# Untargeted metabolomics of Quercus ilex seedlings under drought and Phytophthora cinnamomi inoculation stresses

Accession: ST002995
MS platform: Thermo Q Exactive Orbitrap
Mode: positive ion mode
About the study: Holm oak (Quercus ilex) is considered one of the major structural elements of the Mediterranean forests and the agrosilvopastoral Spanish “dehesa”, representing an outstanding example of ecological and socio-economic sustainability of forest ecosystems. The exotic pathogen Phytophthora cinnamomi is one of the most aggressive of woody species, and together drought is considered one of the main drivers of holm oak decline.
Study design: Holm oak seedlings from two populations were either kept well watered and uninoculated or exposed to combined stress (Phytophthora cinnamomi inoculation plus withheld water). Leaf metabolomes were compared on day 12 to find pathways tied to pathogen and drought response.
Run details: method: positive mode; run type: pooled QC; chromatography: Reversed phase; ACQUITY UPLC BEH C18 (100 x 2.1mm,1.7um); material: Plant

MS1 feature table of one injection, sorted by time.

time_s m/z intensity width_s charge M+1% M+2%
803 238.979 3.7e6 23 - - -
803 168.008 2.1e6 21 - - -
803 313.925 1.9e6 16 - - -
803 191.143 1.5e6 45 - - -
804 129.054 3.8e6 9 - - -
804 119.987 2.9e6 17 - - -
804 194.007 1.6e6 17 - - -
804 182.102 1.5e6 37 - - -
804 141.002 1.0e6 29 - - -
804 136.989 7.6e6 18 1 3 -
804 198.097 9.0e5 27 - - -
805 127.979 4.0e6 32 - - -
806 281.898 2.5e6 38 - - -
808 161.981 3.9e6 41 - - -
810 104.963 7.2e6 40 - - -
810 129.054 4.3e6 7 - - -
810 261.953 2.8e6 29 - - -
810 164.980 1.9e6 41 - - -
811 150.969 2.1e6 46 - - -
812 115.039 1.2e6 66 - - -
814 129.054 4.2e6 11 - - -
815 111.023 1.5e6 11 - - -
818 122.974 1.8e6 36 - - -
825 129.054 4.1e6 10 - - -
844 129.054 3.6e6 7 - - -
845 120.981 9.1e5 43 - - -
848 129.054 3.6e6 10 - - -
852 120.981 8.7e5 11 - - -
859 129.054 3.5e6 5 - - -
861 116.986 2.0e6 11 - - -
862 129.054 3.4e6 11 - - -
864 125.986 9.9e5 23 - - -
870 116.986 2.1e6 9 - - -
876 116.986 2.2e6 5 - - -
880 129.054 3.0e6 9 - - -
